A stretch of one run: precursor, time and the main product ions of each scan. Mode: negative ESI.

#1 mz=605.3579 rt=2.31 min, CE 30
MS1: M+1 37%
# mass/charge	Rel. Int.
464.3281	7
490.3342	58
518.3124	6
578.3542	100

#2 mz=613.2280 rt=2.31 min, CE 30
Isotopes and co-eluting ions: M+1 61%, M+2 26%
# mass/charge	Rel. Int.
537.1986	7
537.2249	4
537.2413	2
581.1998	7
581.2269	4
613.2333	100

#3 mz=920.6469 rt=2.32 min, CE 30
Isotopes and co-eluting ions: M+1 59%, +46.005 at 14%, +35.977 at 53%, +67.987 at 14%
# mass/charge	Rel. Int.
126.0559	4
141.0171	3
153.0711	8
155.0767	6
722.5170	24
750.5231	10
750.5403	4
752.5336	4
752.5605	21
755.5577	6
770.5704	13
824.5903	9
844.5374	11
844.6088	9
893.6438	100
920.6473	27

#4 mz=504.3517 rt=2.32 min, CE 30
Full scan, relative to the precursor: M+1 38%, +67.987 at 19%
# mass/charge	Rel. Int.
59.0159	23
134.9832	9
221.2676	33
222.0428	55
223.7607	55
224.0285	44
224.2202	44
224.8989	44
225.7994	67
225.9484	100
226.8455	22
227.0527	22
227.2000	61
403.2731	37

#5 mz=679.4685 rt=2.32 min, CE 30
# mass/charge	Rel. Int.
377.2434	100
679.4585	96

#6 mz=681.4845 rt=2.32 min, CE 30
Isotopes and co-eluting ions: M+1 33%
# mass/charge	Rel. Int.
377.2513	67
395.2630	21
575.4056	4
577.2197	6
681.4786	100

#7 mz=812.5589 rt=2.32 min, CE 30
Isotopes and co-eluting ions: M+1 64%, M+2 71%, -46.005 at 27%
# mass/charge	Rel. Int.
275.2014	4
738.5072	100
752.5611	27
812.5557	13

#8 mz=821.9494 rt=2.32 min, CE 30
# mass/charge	Rel. Int.
61.9877	16
281.2508	9
282.2511	20
700.5016	7
701.5122	7
738.4876	14
738.5187	100
748.5031	22
748.5364	25
752.5710	58
772.5698	7
787.5651	7
812.5328	30

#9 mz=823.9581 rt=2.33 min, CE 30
# mass/charge	Rel. Int.
750.5436	100

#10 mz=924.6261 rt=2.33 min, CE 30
# mass/charge	Rel. Int.
57.9751	9
141.0189	5
141.0572	24
159.0194	17
301.2084	8
750.5162	19
750.5519	66
752.5653	100
752.5825	12
754.5833	13
846.6565	27
850.6362	40
850.6485	33
897.6691	34

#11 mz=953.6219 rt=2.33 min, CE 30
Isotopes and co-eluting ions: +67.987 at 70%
# mass/charge	Rel. Int.
141.0581	5
153.0666	5
188.0541	17
720.5045	100
722.4975	22
726.5278	22
907.5492	25
926.6342	50

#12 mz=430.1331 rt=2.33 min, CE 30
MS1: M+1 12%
# mass/charge	Rel. Int.
66.0003	29
89.0235	15
97.0284	18
112.0393	100
119.0339	8
125.0277	13
164.0722	17
220.0628	4
231.1051	16

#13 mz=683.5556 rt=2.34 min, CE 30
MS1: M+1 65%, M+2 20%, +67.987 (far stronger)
# mass/charge	Rel. Int.
59.0151	47
78.9600	8
102.0535	88
377.2369	51
377.2529	84
531.1651	100
609.5076	43

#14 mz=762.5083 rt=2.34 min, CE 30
# mass/charge	Rel. Int.
255.2371	3
273.2145	5
688.4220	7
688.4726	7
688.5023	9
688.5255	28
762.5083	100

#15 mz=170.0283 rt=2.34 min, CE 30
# mass/charge	Rel. Int.
81.9563	100
98.9594	41

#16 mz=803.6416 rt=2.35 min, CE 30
# mass/charge	Rel. Int.
728.5567	5
729.5640	100
753.5660	11

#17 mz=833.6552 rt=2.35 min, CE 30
# mass/charge	Rel. Int.
301.2169	8
302.2180	4
712.5402	7
729.5577	6
745.4906	4
756.5952	3
759.5792	100
759.6253	17
771.6035	6
781.5900	5
801.5454	3

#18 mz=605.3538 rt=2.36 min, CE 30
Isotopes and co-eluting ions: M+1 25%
# mass/charge	Rel. Int.
490.3274	73
494.3380	6
506.3158	3
542.3199	4
566.3386	8
578.3487	100
593.3613	12

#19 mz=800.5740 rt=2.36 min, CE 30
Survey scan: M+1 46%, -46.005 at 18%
# mass/charge	Rel. Int.
277.2133	3
726.5443	100
750.5481	4
800.5732	7

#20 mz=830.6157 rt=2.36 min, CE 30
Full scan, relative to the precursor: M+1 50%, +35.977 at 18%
# mass/charge	Rel. Int.
709.5202	4
740.5228	4
756.5956	100
768.5931	4
780.5903	5

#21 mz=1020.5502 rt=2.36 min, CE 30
# mass/charge	Rel. Int.
61.9875	43
275.1957	11
277.2177	11
307.2629	15
656.3506	4
681.3402	4
756.5488	9
756.5787	100
756.6046	19
756.6447	14
830.6396	5
960.5192	10
960.5616	58
960.6042	37

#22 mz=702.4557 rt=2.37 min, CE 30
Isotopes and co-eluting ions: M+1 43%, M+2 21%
# mass/charge	Rel. Int.
141.0164	5
218.1044	18
236.1215	6
253.2179	30
283.2561	12
365.3124	29
409.3002	71
409.3195	46
531.1556	10
583.3707	7
628.3843	7
628.4257	100
628.4705	10

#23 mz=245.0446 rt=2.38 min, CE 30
# mass/charge	Rel. Int.
59.0149	20
61.9905	100
87.0119	4
96.9598	9
99.0087	5
164.0723	9
225.2563	17
226.0672	14
227.2304	35

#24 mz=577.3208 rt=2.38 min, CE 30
# mass/charge	Rel. Int.
460.8359	3
462.2940	100
490.2901	8
514.2935	10
550.3151	66

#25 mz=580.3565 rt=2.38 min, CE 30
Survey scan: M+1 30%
# mass/charge	Rel. Int.
59.0124	5
281.2498	27
492.3275	35
506.3329	100
553.3442	67
580.3580	76

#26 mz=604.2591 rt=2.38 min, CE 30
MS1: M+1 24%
# mass/charge	Rel. Int.
57.9748	14
61.9877	100
61.9989	15
290.1789	42
308.1946	54
393.1769	74
489.2947	14
489.3180	27
577.3305	37

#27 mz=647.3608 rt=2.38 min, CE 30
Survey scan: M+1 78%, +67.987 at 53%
# mass/charge	Rel. Int.
199.1345	13
464.3021	72
464.3184	100

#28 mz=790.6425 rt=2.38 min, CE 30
# mass/charge	Rel. Int.
253.2153	5
716.5266	100

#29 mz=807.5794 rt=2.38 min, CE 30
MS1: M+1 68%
# mass/charge	Rel. Int.
61.9870	7
275.2047	9
276.2040	11
281.2566	4
282.2476	4
686.5166	28
687.5334	11
688.4859	6
716.5267	22
730.5750	20
731.5903	7
732.5391	12
732.5731	7
732.5864	5
733.5564	100
733.5821	26
745.5795	14
745.6115	6
755.5863	7
757.5906	4
757.6132	7
807.5848	65

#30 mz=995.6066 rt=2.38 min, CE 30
# mass/charge	Rel. Int.
61.9892	15
242.0742	7
279.2365	7
301.2128	5
379.1302	5
415.1353	5
651.3716	14
651.4038	4
655.3639	4
656.3378	8
657.3466	6
659.3630	14
675.3315	6
681.3406	29
699.3215	6
699.3436	10
738.5093	13
738.5317	6
751.5530	4
812.5334	45
935.5681	100
992.3487	10

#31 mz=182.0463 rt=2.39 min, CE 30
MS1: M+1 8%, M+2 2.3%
# mass/charge	Rel. Int.
79.0387	10
79.9564	10
94.0614	17
95.9547	5
96.9592	100
98.9522	23
182.0489	14

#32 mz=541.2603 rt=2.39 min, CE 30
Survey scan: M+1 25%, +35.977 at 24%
# mass/charge	Rel. Int.
59.0141	7
133.1021	10
151.1173	15
161.0442	8
252.2974	10
253.0914	100
287.1580	38
305.1755	97
414.1469	6
541.2554	21

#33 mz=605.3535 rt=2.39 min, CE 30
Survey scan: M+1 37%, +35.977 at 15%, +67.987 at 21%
# mass/charge	Rel. Int.
421.2668	7
490.3280	68
576.4975	4
578.3447	100
605.3512	3

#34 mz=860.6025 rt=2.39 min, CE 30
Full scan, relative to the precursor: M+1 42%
# mass/charge	Rel. Int.
283.1890	1
446.3021	1
464.2968	1
464.3108	1
713.4647	1
716.4834	1
716.5162	4
716.5411	3
741.5310	2
772.5112	7
783.5071	1
786.5524	2
786.5972	1
786.6382	2
798.5621	1
828.5381	1
828.5743	10
860.6051	100

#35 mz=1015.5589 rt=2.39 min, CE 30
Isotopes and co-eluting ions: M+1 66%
# mass/charge	Rel. Int.
273.1840	7
301.2164	9
379.1159	3
397.1331	31
415.1425	7
653.3146	14
681.3445	9
681.3680	5
699.3588	100
832.5840	10
955.5469	59
1015.5637	10

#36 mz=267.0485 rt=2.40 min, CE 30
# mass/charge	Rel. Int.
59.0142	7
61.9897	100
98.9573	10
123.0329	9
149.0117	6
178.0857	8

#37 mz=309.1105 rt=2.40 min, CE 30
# mass/charge	Rel. Int.
43.0210	29
59.0146	27
61.9903	41
79.9575	90
120.9977	87
126.0526	74
163.0718	45
171.0771	46
173.0952	81
202.0124	62
214.0993	26
229.1278	26
232.0258	100
247.1251	14
250.0271	83
282.0660	59

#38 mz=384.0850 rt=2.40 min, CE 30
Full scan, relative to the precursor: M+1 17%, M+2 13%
# mass/charge	Rel. Int.
59.0149	19
61.9877	28
157.0333	6
201.0250	100

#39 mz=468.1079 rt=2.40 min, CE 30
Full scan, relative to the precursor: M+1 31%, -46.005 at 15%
# mass/charge	Rel. Int.
61.9893	100
97.0290	63
112.0457	94
125.0215	43
166.0176	49
256.2345	61

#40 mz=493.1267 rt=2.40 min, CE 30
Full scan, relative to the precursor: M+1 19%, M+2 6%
# mass/charge	Rel. Int.
61.9881	100
125.0298	5

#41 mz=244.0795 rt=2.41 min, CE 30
# mass/charge	Rel. Int.
59.0134	18
60.9940	25
79.9556	8
81.9500	3
92.0492	8
95.9510	100
96.9600	59
98.9565	19
122.9772	19
123.9833	20
152.0008	14
167.0251	11
169.0363	11
170.0291	35
182.0480	9

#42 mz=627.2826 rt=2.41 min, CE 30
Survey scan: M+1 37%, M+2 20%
# mass/charge	Rel. Int.
328.2362	2
533.1771	5
551.1970	3
553.3091	4
565.1926	2
565.2134	2
565.2354	1
595.1927	2
627.2806	100

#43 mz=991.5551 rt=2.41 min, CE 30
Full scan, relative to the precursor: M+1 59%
# mass/charge	Rel. Int.
275.1993	41
301.2173	5
379.1194	17
397.1364	27
629.3009	10
647.3135	4
655.3327	100
655.4327	4
673.3475	43
681.3495	9
699.3660	5
931.4891	3
931.5402	96
931.5747	12

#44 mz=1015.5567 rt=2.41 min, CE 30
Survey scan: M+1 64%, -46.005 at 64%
# mass/charge	Rel. Int.
273.1821	4
301.2143	10
379.1284	5
397.1322	35
415.1413	7
653.3140	12
681.3478	11
699.3568	100
832.5397	3
832.5699	7
931.5505	5
955.5407	39

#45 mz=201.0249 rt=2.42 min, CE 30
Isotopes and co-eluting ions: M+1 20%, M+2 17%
# mass/charge	Rel. Int.
59.0142	100

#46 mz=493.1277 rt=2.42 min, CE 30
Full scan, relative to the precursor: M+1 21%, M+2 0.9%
# mass/charge	Rel. Int.
61.9894	100

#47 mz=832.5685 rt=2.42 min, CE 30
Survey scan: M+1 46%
# mass/charge	Rel. Int.
283.1945	1
325.2020	1
363.2521	1
418.2664	1
436.2739	1
690.5058	1
690.5288	1
711.5388	1
744.4741	4
744.4952	1
758.6016	7
780.5728	1
782.6198	1
800.5449	16
832.5737	100

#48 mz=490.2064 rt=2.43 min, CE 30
# mass/charge	Rel. Int.
112.0435	16
125.0258	12
206.0513	15
236.1005	16
308.1476	100
338.1501	10

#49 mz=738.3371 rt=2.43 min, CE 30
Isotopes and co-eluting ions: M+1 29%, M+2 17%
# mass/charge	Rel. Int.
535.4592	6
555.2809	100

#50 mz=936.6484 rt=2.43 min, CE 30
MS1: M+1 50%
# mass/charge	Rel. Int.
222.0506	8
301.2228	6
302.2227	4
397.1319	9
448.3079	14
589.4350	3
633.4704	10
634.3436	8
672.4175	6
700.3649	4
774.5295	88
780.5735	5
814.5762	15
814.6042	22
814.6303	18
846.6178	61
846.6859	5
846.9902	4
862.6164	100
876.6343	71
936.6544	34

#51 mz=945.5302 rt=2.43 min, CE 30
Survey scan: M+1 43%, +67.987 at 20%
# mass/charge	Rel. Int.
276.2035	2
397.1305	1
633.3279	1
667.2983	2
774.5142	1
823.5993	5
862.6526	2
885.5101	1
885.5707	8
945.5339	100

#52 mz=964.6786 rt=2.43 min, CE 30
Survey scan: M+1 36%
# mass/charge	Rel. Int.
293.1652	3
476.3512	22
617.4653	22
700.4455	8
802.5217	4
802.5569	51
802.6110	17
842.5958	13
842.6243	28
874.6268	11
874.6555	30
890.5986	14
890.6433	100
904.6639	83
964.6879	92

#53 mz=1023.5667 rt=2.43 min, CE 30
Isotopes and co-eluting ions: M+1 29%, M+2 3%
# mass/charge	Rel. Int.
61.9887	6
62.9821	2
242.0750	1
301.2051	4
657.5125	2
828.6269	10
840.5802	4
963.5606	8
963.5989	6
963.6315	8
1023.5626	100

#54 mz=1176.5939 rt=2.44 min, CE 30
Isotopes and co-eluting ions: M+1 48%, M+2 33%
# mass/charge	Rel. Int.
168.0320	17
218.0124	4
218.0285	23
218.0713	10
301.2197	5
744.4761	3
931.5563	6
933.5457	34
993.5306	100
1009.5730	10
1056.5157	8
1176.5809	6

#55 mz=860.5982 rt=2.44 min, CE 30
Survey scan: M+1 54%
# mass/charge	Rel. Int.
363.2520	1
413.2943	1
446.2988	1
464.2986	1
464.3193	1
658.4285	1
744.4907	1
772.5201	6
786.5521	1
786.5930	1
810.5703	1
828.5759	14
860.6059	100

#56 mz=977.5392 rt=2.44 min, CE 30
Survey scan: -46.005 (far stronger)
# mass/charge	Rel. Int.
275.1911	19
397.1357	36
655.3427	21
673.3184	9
772.5140	18
782.5389	19
828.5703	5
860.5948	100
860.6329	44
931.5554	46

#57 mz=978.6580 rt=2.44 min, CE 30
# mass/charge	Rel. Int.
397.1347	8
655.2924	20
655.3408	30
656.3327	15
816.5073	22
816.5341	48
856.5967	89
856.6415	11
888.6343	12
904.6281	100
918.5260	30
918.6137	30
918.6355	18
918.6642	53
932.5215	63
932.5673	18
978.6682	55

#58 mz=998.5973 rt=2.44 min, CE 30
# mass/charge	Rel. Int.
61.9897	50
379.1195	37
699.3514	100
938.5400	19
938.5615	39
960.5890	98

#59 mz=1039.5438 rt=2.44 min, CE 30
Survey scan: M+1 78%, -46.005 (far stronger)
# mass/charge	Rel. Int.
357.2037	22
379.1216	6
383.2277	13
655.3268	52
673.3338	13
673.3554	13
681.3525	72
700.3537	4
723.3226	29
755.3610	4
856.6395	14
957.5425	33
957.5649	30
957.5990	15
979.5070	36
979.5321	23
979.5620	36
1039.5447	100

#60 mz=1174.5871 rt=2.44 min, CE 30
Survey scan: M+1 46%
# mass/charge	Rel. Int.
168.0325	17
218.0232	30
218.0587	7
242.0652	5
242.0794	8
275.1911	5
655.3085	13
931.5476	100
983.5641	5
983.5936	41
991.5408	49

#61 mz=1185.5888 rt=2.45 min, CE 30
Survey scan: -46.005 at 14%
# mass/charge	Rel. Int.
182.0434	100
226.0332	98
274.0992	72
1185.5776	60

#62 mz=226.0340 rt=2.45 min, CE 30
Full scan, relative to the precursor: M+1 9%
# mass/charge	Rel. Int.
41.0073	15
59.0142	56
61.9916	100
66.0004	39
92.0522	35
94.0642	35
96.9661	36
97.0297	12
130.0922	41
161.0435	92

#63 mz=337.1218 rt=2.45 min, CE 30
# mass/charge	Rel. Int.
59.0121	16
174.9928	73
210.9927	100

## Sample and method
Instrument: ABI Sciex 6600 TripleTOF
Study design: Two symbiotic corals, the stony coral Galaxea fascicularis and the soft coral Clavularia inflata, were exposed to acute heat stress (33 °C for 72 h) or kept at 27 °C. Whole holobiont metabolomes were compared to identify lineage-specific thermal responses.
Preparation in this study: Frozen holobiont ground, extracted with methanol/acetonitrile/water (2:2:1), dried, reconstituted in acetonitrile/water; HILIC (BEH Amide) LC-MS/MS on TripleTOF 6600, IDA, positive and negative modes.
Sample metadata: method: HILIC, negative mode; run type: pooled QC; chromatography: HILIC; ACQUITY UPLC BEH Amide (100 x 2.1mm,1.7um); material: Holobiont
Dataset: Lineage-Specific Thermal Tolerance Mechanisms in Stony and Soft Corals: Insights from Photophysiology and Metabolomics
